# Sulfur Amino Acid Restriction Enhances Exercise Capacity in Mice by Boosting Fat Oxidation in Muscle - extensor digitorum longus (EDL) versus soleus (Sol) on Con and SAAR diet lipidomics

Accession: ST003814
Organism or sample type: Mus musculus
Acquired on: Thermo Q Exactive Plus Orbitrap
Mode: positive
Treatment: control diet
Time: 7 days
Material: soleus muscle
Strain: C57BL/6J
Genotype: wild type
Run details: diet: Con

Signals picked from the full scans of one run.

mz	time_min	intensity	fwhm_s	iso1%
830.721	19.06	2.7e7	11	57
848.768	19.06	9.8e6	11	63
521.456	19.06	4.1e6	14	30
792.707	19.08	4.1e8	10	55
862.784	19.08	3.4e7	10	63
876.799	19.08	1.8e7	10	61
868.737	19.13	2.3e8	10	60
938.815	19.13	9.3e6	11	61
942.753	19.13	6.6e6	11	64
953.835	19.13	3.4e6	10	-
950.815	19.13	3.0e6	14	71
892.737	19.15	5.2e7	18	60
874.783	19.15	1.4e7	13	62
547.471	19.15	7.2e6	14	40
818.723	19.18	7.1e8	10	56
888.800	19.18	5.5e7	10	62
902.815	19.18	2.9e7	10	61
856.737	19.20	1.2e7	13	63
780.707	19.20	6.7e6	10	49
865.552	19.20	3.3e6	8	47
894.752	19.25	1.8e8	11	62
964.831	19.25	5.6e6	11	67
918.752	19.27	5.0e7	10	60
900.799	19.27	1.4e7	15	58
573.487	19.27	5.1e6	17	43
844.738	19.29	8.0e8	11	58
914.815	19.29	5.1e7	11	64
928.831	19.29	2.9e7	10	61
806.722	19.29	1.9e7	10	59
880.716	19.29	1.5e7	8	65
768.706	19.34	2.4e7	8	55
882.751	19.34	5.6e6	11	63
838.785	19.34	3.3e6	7	61
926.815	19.36	1.2e7	14	60
870.753	19.39	7.9e8	10	61
940.831	19.39	4.0e7	10	67
832.738	19.39	3.5e7	8	56
944.768	19.39	2.8e7	8	66
954.846	19.39	2.1e7	10	66
952.830	19.39	7.2e6	14	73
794.722	19.41	2.3e8	8	55
864.801	19.41	2.4e7	8	57
878.815	19.41	1.2e7	8	66
850.785	19.41	4.7e6	7	62
549.487	19.48	5.4e6	15	38
599.502	19.48	2.9e6	15	-
820.738	19.50	5.4e8	10	57
896.768	19.50	4.8e8	10	63
890.816	19.50	5.0e7	10	58
904.830	19.50	2.8e7	10	56
858.753	19.50	2.6e7	13	60
966.847	19.50	1.6e7	8	70
876.799	19.50	1.1e7	11	61
980.862	19.50	6.6e6	10	70
547.471	19.50	4.2e6	11	35
978.847	19.50	3.2e6	10	72
846.754	19.60	9.0e8	10	59
916.831	19.60	6.6e7	10	62
920.768	19.60	5.4e7	14	66
930.846	19.60	3.6e7	10	64
902.814	19.60	1.4e7	14	62
884.768	19.60	1.4e7	10	63
808.738	19.62	6.1e6	10	57
573.487	19.64	4.6e6	11	33
946.784	19.67	2.8e7	10	64
928.831	19.67	1.5e7	15	58
872.770	19.69	9.2e8	11	61
956.862	19.69	2.9e7	11	66
834.754	19.69	1.7e7	11	57
942.846	19.71	5.6e7	11	69
937.794	19.71	2.7e6	10	60
954.846	19.76	1.0e7	14	68
866.817	19.76	4.7e6	10	52
796.738	19.78	2.9e7	10	52
982.878	19.78	1.2e7	10	74
980.862	19.78	3.9e6	11	68
599.502	19.78	3.0e6	13	43
898.784	19.81	6.7e8	11	63
860.769	19.81	3.4e7	10	60
968.862	19.81	2.9e7	10	67
601.518	19.81	3.4e6	17	39
822.754	19.83	3.4e8	10	56
892.832	19.83	3.7e7	10	62
906.845	19.83	1.9e7	10	57
878.816	19.85	6.7e6	10	61
886.784	19.88	2.8e7	10	64
549.487	19.88	6.3e6	11	35
922.783	19.90	3.8e7	21	69
904.830	19.90	1.4e7	11	59
714.638	19.90	3.4e6	10	48
848.770	19.92	7.7e8	10	59
918.846	19.92	6.1e7	10	66
932.862	19.92	3.1e7	11	65
948.799	19.95	1.8e7	15	68
575.502	19.95	9.8e6	11	34
930.846	19.99	1.7e7	14	67
912.798	19.99	3.2e6	18	77
874.785	20.01	8.8e8	13	61
944.862	20.01	6.1e7	13	64
958.877	20.01	3.2e7	13	66
956.862	20.04	1.5e7	15	-
836.769	20.06	8.5e6	13	54
601.518	20.11	7.1e6	14	40
900.800	20.13	8.5e8	11	63
970.878	20.13	4.5e7	11	68
984.894	20.13	1.9e7	11	66
957.865	20.13	9.6e6	15	-
982.878	20.13	6.3e6	11	-
862.785	20.15	3.8e7	10	58
950.815	20.18	1.1e7	20	66
880.831	20.18	4.2e6	7	65
824.769	20.20	2.5e8	8	57
926.815	20.20	7.5e7	10	62
888.800	20.20	6.0e7	10	63
894.848	20.20	2.5e7	8	61
908.861	20.20	1.3e7	8	58
551.502	20.22	1.0e7	10	34
850.785	20.25	8.4e8	8	59
920.862	20.25	6.7e7	8	60
934.878	20.25	3.3e7	8	66
906.846	20.25	1.3e7	10	63
577.518	20.27	1.5e7	13	39
914.815	20.29	1.4e7	11	64
932.862	20.32	1.7e7	15	65
876.801	20.34	9.1e8	14	61
946.878	20.34	6.2e7	13	67
960.893	20.34	3.0e7	13	68
603.534	20.43	1.1e7	15	44
902.816	20.46	9.4e8	13	63
972.893	20.46	5.4e7	14	64
986.909	20.46	2.2e7	13	66
958.878	20.46	2.0e7	17	69
838.785	20.46	4.0e6	13	52
984.895	20.48	8.5e6	14	71
952.831	20.48	7.9e6	18	65
864.801	20.53	3.2e7	11	57
928.831	20.55	2.1e8	11	65
666.617	20.57	6.3e6	10	52
369.351	20.57	5.0e6	10	28
998.910	20.57	2.8e6	11	23
890.817	20.60	8.5e7	11	62
908.804	20.60	3.7e6	10	60
978.847	20.60	3.1e6	14	62
834.790	20.62	3.3e6	10	55
852.801	20.67	1.4e8	10	59
916.831	20.67	5.3e7	11	65
954.846	20.67	1.6e7	13	70
922.878	20.67	1.0e7	10	66
936.893	20.67	4.9e6	10	67
860.806	20.69	3.8e6	11	55
579.534	20.71	3.1e6	11	45
878.817	20.74	4.4e8	10	61
948.893	20.74	2.9e7	10	70
962.909	20.74	1.4e7	10	63
942.846	20.74	4.7e6	14	68
577.518	20.76	3.1e6	11	-
605.549	20.78	4.1e6	13	48
904.832	20.80	4.4e8	11	63
974.909	20.83	2.4e7	11	71
988.925	20.83	9.1e6	11	66
